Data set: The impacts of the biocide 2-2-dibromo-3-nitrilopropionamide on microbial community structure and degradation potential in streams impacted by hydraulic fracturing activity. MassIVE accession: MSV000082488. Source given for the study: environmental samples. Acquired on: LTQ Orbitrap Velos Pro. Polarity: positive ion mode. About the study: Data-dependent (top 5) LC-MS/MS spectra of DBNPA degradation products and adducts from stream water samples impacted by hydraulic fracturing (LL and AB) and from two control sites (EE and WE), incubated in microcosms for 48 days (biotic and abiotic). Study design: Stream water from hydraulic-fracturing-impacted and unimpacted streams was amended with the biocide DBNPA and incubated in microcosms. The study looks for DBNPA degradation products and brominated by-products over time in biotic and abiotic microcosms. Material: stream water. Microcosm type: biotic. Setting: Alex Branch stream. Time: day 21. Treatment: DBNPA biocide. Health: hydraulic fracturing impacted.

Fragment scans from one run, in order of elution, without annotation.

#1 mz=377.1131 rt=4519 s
349.0818 : 1000 / 377.1132 : 467 / 331.0713 : 167 / 321.0507 : 107 / 303.0395 : 21

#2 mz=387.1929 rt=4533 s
331.1302 : 1000 / 369.2382 : 406 / 355.2227 : 116 / 337.2119 : 85

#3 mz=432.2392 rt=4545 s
388.1984 : 1000 / 388.1794 : 357 / 418.1254 : 170 / 387.1949 : 117 / 403.1017 : 79 / 320.9195 : 76 / 418.0865 : 67 / 322.9163 : 46 / 268.1259 : 44 / 387.1744 : 38

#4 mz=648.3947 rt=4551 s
567.3166 : 1000 / 415.2329 : 740 / 568.3201 : 723 / 585.3274 : 503 / 397.2223 : 472 / 586.3304 : 387 / 416.2364 : 311 / 398.2258 : 171 / 227.1280 : 146 / 549.3064 : 97

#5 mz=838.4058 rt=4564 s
431.1935 : 1000 / 345.1562 : 995 / 517.2308 : 705 / 603.2680 : 374 / 449.2042 : 356 / 363.1669 : 337 / 535.2413 : 283 / 241.1084 : 270 / 259.1190 : 235 / 621.2787 : 232

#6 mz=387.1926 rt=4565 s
331.1304 : 1000 / 369.2384 : 563 / 355.2228 : 167 / 337.2121 : 106 / 369.0797 : 34 / 202.0498 : 26

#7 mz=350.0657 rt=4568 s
322.0345 : 1000 / 321.0504 : 222 / 350.0663 : 216 / 304.0240 : 98 / 331.0711 : 52 / 303.0400 : 49 / 332.0745 : 35 / 304.0435 : 34

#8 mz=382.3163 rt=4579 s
103.0753 : 1000 / 175.1329 : 344 / 350.0659 : 144 / 337.2591 : 121 / 364.0813 : 85 / 220.1901 : 23

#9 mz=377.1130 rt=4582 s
349.0817 : 1000 / 377.1130 : 623 / 331.0711 : 179 / 321.0505 : 114 / 303.0389 : 23

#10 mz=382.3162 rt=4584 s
365.3202 : 1000 / 374.2891 : 503 / 338.3041 : 365 / 351.0691 : 360 / 103.0754 : 349 / 349.2711 : 311 / 169.0723 : 179 / 199.1356 : 174 / 223.8774 : 168 / 195.0234 : 165

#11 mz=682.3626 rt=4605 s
663.5077 : 1000 / 637.3059 : 739 / 664.5104 : 183 / 437.3398 : 107 / 436.3368 : 86 / 645.4966 : 31 / 435.3335 : 30 / 581.2435 : 27 / 661.5013 : 25 / 337.2320 : 23

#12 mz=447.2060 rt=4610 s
391.1435 : 1000 / 428.3005 : 968 / 353.1876 : 922 / 429.3040 : 302 / 297.1249 : 113 / 410.2901 : 55 / 298.2734 : 42 / 335.0804 : 32 / 210.0973 : 29 / 311.2584 : 24

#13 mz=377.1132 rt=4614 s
349.0820 : 1000 / 377.1135 : 468 / 331.0715 : 166 / 321.0509 : 112 / 303.0401 : 23

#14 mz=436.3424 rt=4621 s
336.2282 : 1000 / 337.2317 : 692 / 226.1915 : 512 / 418.3256 : 312 / 417.3224 : 261 / 209.1650 : 224 / 227.1949 : 211 / 210.1490 : 196 / 391.3423 : 130 / 436.3365 : 103

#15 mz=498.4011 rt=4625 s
453.3427 : 1000 / 435.3112 : 167 / 480.1270 : 118 / 417.3008 : 101 / 438.4301 : 96 / 481.1061 : 95 / 435.3481 : 76 / 327.2010 : 66 / 435.2738 : 60 / 452.3640 : 43

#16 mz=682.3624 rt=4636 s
637.3057 : 1000 / 663.5075 : 925 / 664.5104 : 157 / 437.3392 : 78 / 436.3366 : 76 / 581.2429 : 49 / 435.3330 : 30 / 645.4973 : 30 / 564.4025 : 21 / 337.2315 : 20

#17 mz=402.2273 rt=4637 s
370.2419 : 1000 / 237.1123 : 445 / 338.2155 : 163 / 357.1697 : 84 / 369.2385 : 72 / 384.2574 : 47 / 322.2742 : 44 / 283.2634 : 43 / 383.3309 : 38 / 384.3346 : 31

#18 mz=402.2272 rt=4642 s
238.1156 : 1000 / 237.1123 : 833 / 388.1156 : 679 / 371.2446 : 401 / 358.1727 : 310 / 373.0922 : 296 / 385.0819 : 84 / 339.2185 : 55 / 358.0570 : 46 / 369.2373 : 39

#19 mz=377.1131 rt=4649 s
349.0818 : 1000 / 377.1133 : 574 / 331.0713 : 173 / 321.0506 : 118 / 303.0396 : 23

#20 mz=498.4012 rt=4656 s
384.7531 : 1000 / 453.3706 : 528 / 438.4333 : 334 / 435.3133 : 324 / 452.3692 : 290 / 417.3023 : 190 / 469.0237 : 173 / 480.1290 : 161 / 435.3501 : 160 / 435.2778 : 113

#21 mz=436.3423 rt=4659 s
336.2282 : 1000 / 226.1915 : 497 / 337.2316 : 474 / 417.3226 : 305 / 418.3258 : 221 / 209.1649 : 205 / 210.1490 : 170 / 227.1948 : 156 / 436.3369 : 89 / 391.3423 : 86

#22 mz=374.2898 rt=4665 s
356.2263 : 1000 / 359.1079 : 874 / 329.2321 : 505 / 356.0743 : 444 / 311.2219 : 398 / 344.0846 : 345 / 347.0661 : 342 / 338.2149 : 188 / 294.9837 : 171 / 358.1051 : 171

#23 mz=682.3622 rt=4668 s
637.3053 : 1000 / 663.5071 : 640 / 664.5099 : 118 / 437.3394 : 68 / 581.2424 : 55 / 436.3365 : 55 / 435.3330 : 25

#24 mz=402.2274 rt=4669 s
370.2418 : 1000 / 283.2632 : 353 / 322.2740 : 185 / 338.2156 : 167 / 369.2383 : 70 / 384.3342 : 50 / 384.2570 : 48 / 383.3310 : 44 / 366.3238 : 38 / 365.3200 : 35

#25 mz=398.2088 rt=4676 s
213.0547 : 1000 / 389.3171 : 84 / 276.7275 : 76 / 371.0668 : 64 / 143.8399 : 63 / 258.3020 : 60 / 335.2595 : 58 / 239.8672 : 56 / 178.7995 : 53 / 306.1552 : 50

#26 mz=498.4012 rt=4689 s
384.7531 : 1000 / 435.3120 : 519 / 438.4326 : 373 / 480.1292 : 295 / 435.3495 : 236 / 417.3012 : 216 / 453.3753 : 198 / 417.3381 : 152 / 453.3377 : 137 / 427.2830 : 107

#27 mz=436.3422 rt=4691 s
336.2283 : 1000 / 337.2317 : 683 / 226.1915 : 521 / 417.3226 : 298 / 418.3259 : 293 / 209.1651 : 214 / 210.1490 : 202 / 227.1950 : 200 / 391.3421 : 128 / 211.1521 : 73

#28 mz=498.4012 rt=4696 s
369.2386 : 1000 / 467.3484 : 653 / 337.2123 : 515 / 387.2487 : 118 / 481.3634 : 80 / 355.2231 : 57 / 385.2534 : 56 / 210.1488 : 47 / 481.1015 : 37 / 227.1753 : 30

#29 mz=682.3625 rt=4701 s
637.3053 : 1000 / 663.5070 : 875 / 664.5096 : 163 / 437.3393 : 89 / 436.3363 : 74 / 581.2430 : 48 / 435.3329 : 30 / 645.4950 : 25 / 337.2314 : 21

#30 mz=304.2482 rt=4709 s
232.0394 : 1000 / 276.0292 : 981 / 220.0394 : 593 / 204.0445 : 485 / 276.0490 : 378 / 248.0344 : 370 / 233.0428 : 243 / 277.0328 : 127 / 212.2377 : 94 / 175.0023 : 70

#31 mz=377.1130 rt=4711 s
349.0817 : 1000 / 377.1131 : 531 / 331.0712 : 178 / 321.0505 : 112 / 303.0395 : 22

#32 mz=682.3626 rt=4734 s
663.5108 : 1000 / 637.3087 : 915 / 664.5135 : 158 / 437.3417 : 95 / 436.3389 : 87 / 581.2458 : 42 / 645.5001 : 33 / 435.3347 : 30 / 661.5042 : 21

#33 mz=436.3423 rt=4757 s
337.2318 : 1000 / 336.2283 : 960 / 226.1915 : 578 / 418.3258 : 427 / 417.3227 : 262 / 227.1950 : 250 / 209.1650 : 238 / 210.1490 : 208 / 210.1684 : 105 / 391.3426 : 99

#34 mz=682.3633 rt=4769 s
663.5077 : 1000 / 637.3058 : 174 / 664.5104 : 160 / 437.3397 : 84 / 436.3369 : 75 / 645.4969 : 32 / 435.3337 : 31 / 661.5007 : 22 / 564.4028 : 21

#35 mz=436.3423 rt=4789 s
337.2315 : 1000 / 336.2280 : 951 / 226.1913 : 530 / 418.3254 : 391 / 227.1948 : 255 / 210.1489 : 247 / 417.3224 : 229 / 209.1649 : 181 / 210.1682 : 99 / 211.1520 : 78

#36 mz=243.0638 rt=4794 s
225.0645 : 1000 / 187.0376 : 983 / 197.0583 : 769 / 169.0271 : 467 / 197.0331 : 373 / 215.0690 : 99 / 225.9773 : 68 / 224.9938 : 40 / 154.0035 : 37

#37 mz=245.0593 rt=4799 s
227.0600 : 1000 / 189.0331 : 986 / 199.0538 : 812 / 171.0225 : 451 / 199.0286 : 413 / 199.9616 : 107 / 217.0645 : 94 / 227.9735 : 66 / 147.0426 : 55 / 226.9889 : 45

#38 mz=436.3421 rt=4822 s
337.2316 : 1000 / 336.2281 : 837 / 226.1915 : 453 / 418.3255 : 440 / 227.1950 : 288 / 209.1650 : 225 / 210.1489 : 224 / 417.3227 : 163 / 210.1681 : 104 / 211.1521 : 87

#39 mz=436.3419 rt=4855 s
337.2316 : 1000 / 336.2282 : 622 / 226.1915 : 442 / 418.3258 : 417 / 227.1948 : 249 / 210.1490 : 183 / 209.1652 : 167 / 417.3220 : 105 / 210.1681 : 104 / 211.1522 : 72

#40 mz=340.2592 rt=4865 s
276.7278 : 1000 / 331.2541 : 677 / 277.2294 : 344 / 210.1489 : 271 / 331.7556 : 217 / 322.0347 : 156 / 227.1755 : 152 / 228.1592 : 76 / 211.1517 : 25

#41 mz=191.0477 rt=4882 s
175.0489 : 1000 / 145.9899 : 738 / 145.0271 : 232 / 116.9958 : 166 / 163.0375 : 152 / 119.0113 : 95 / 144.9822 : 75 / 129.9586 : 62 / 147.0427 : 61 / 164.0005 : 42

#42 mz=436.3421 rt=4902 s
337.2315 : 1000 / 336.2281 : 708 / 418.3257 : 483 / 226.1914 : 451 / 227.1948 : 313 / 210.1491 : 222 / 209.1647 : 172 / 417.3226 : 121 / 210.1685 : 112 / 211.1526 : 99

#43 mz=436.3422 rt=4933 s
337.2315 : 1000 / 336.2281 : 662 / 418.3257 : 420 / 226.1914 : 404 / 227.1949 : 298 / 209.1647 : 168 / 210.1490 : 153 / 417.3220 : 136 / 210.1683 : 100 / 436.3360 : 79

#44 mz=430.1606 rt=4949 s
385.1032 : 1000 / 413.0774 : 176 / 320.9189 : 173 / 318.9227 : 152 / 368.0767 : 86 / 208.9536 : 82 / 342.0169 : 56 / 249.9558 : 44 / 416.1293 : 42 / 361.9861 : 39

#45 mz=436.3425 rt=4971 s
337.2317 : 1000 / 336.2280 : 457 / 418.3258 : 430 / 226.1916 : 287 / 227.1950 : 249 / 391.2845 : 197 / 209.1649 : 150 / 210.1487 : 122 / 210.1687 : 102 / 436.3388 : 48

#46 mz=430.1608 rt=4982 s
385.1028 : 1000 / 320.9195 : 341 / 318.9220 : 195 / 413.0766 : 193 / 364.1600 : 61 / 242.8669 : 59 / 327.1139 : 59 / 146.0903 : 58 / 308.1978 : 55 / 355.9352 : 54

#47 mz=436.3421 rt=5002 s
337.2315 : 1000 / 336.2281 : 530 / 418.3257 : 441 / 226.1913 : 373 / 227.1947 : 260 / 391.2837 : 250 / 209.1647 : 235 / 210.1489 : 140 / 210.1682 : 110 / 211.1519 : 86

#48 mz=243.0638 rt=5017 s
225.0645 : 1000 / 187.0376 : 955 / 197.0583 : 749 / 169.0271 : 441 / 197.0331 : 344 / 215.0688 : 98 / 225.9773 : 88 / 224.9938 : 46 / 196.9541 : 36 / 197.9615 : 34

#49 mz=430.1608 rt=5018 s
385.1030 : 1000 / 320.9194 : 352 / 318.9219 : 201 / 413.0761 : 123 / 342.0186 : 102 / 368.0769 : 98 / 208.9529 : 84 / 363.3176 : 63 / 254.1359 : 61 / 214.9785 : 61

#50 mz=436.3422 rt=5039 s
337.2317 : 1000 / 336.2285 : 439 / 391.2851 : 407 / 418.3255 : 399 / 227.1949 : 363 / 226.1916 : 254 / 375.8375 : 138 / 210.1488 : 111 / 211.1527 : 101 / 209.1652 : 101

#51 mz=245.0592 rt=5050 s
227.0598 : 1000 / 189.0330 : 922 / 199.0538 : 730 / 171.0224 : 404 / 199.0285 : 364 / 199.9616 : 193 / 147.0427 : 108 / 217.0643 : 89 / 227.9733 : 67 / 226.9885 : 47

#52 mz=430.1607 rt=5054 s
385.1032 : 1000 / 320.9193 : 386 / 318.9221 : 211 / 413.0759 : 113 / 368.0781 : 96 / 208.9550 : 74 / 352.9958 : 66 / 195.9862 : 57 / 235.1010 : 53

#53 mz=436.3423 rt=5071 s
337.2319 : 1000 / 418.3255 : 454 / 391.2848 : 449 / 336.2287 : 360 / 227.1947 : 359 / 226.1916 : 324 / 210.1489 : 184 / 210.1689 : 130 / 209.1648 : 121 / 322.9182 : 102

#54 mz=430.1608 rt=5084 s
385.1032 : 1000 / 320.9196 : 438 / 318.9220 : 244 / 413.0778 : 120 / 208.9532 : 106 / 368.0765 : 66 / 344.6814 : 61 / 348.4207 : 60 / 281.9880 : 57 / 223.2602 : 57

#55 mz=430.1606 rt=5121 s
385.1032 : 1000 / 320.9195 : 625 / 318.9219 : 323 / 342.0183 : 123 / 413.0755 : 95 / 341.0194 : 87 / 368.0771 : 86 / 303.0151 : 75 / 272.8329 : 70 / 137.8596 : 67

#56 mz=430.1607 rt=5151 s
385.1034 : 1000 / 320.9184 : 356 / 318.9225 : 231 / 208.9533 : 119 / 342.0157 : 97 / 413.0786 : 86 / 413.9283 : 85 / 193.9804 : 72 / 213.0646 : 69 / 162.8949 : 69

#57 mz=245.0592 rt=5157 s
227.0599 : 1000 / 189.0330 : 920 / 199.0538 : 713 / 171.0225 : 415 / 199.0286 : 404 / 199.9617 : 269 / 147.0427 : 144 / 227.9731 : 103 / 217.0641 : 100 / 226.9887 : 61

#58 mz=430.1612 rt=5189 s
385.1035 : 1000 / 320.9191 : 385 / 318.9223 : 167 / 413.0759 : 115 / 206.2557 : 69 / 323.2090 : 66 / 342.0187 : 65 / 244.7599 : 65 / 370.2299 : 65 / 293.7259 : 63

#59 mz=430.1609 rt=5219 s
385.1032 : 1000 / 320.9191 : 650 / 318.9221 : 424 / 208.9534 : 145 / 413.0706 : 113 / 368.0753 : 103 / 342.0184 : 101 / 210.9505 : 80 / 230.0090 : 78 / 319.9250 : 74

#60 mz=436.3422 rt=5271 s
391.2845 : 1000 / 337.2318 : 375 / 336.2285 : 195 / 226.1915 : 194 / 418.3257 : 160 / 227.1948 : 104 / 337.9740 : 79 / 427.7285 : 74 / 324.9129 : 72 / 210.1505 : 68

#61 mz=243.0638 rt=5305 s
225.0646 : 1000 / 187.0376 : 880 / 197.0583 : 687 / 169.0271 : 368 / 197.0332 : 366 / 225.9774 : 169 / 196.9536 : 154 / 224.9934 : 86 / 215.0690 : 85 / 197.9616 : 47

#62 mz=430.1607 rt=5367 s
385.1030 : 1000 / 320.9195 : 397 / 318.9220 : 241 / 368.0761 : 139 / 413.0746 : 119 / 208.9534 : 115 / 128.8707 : 78 / 286.8336 : 69 / 400.8662 : 62 / 291.1445 : 61

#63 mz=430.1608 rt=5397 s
385.1031 : 1000 / 320.9192 : 644 / 318.9225 : 326 / 342.0174 : 137 / 120.0235 : 119 / 210.9508 : 85 / 341.0158 : 85 / 368.0742 : 76 / 208.9534 : 76 / 209.8753 : 69
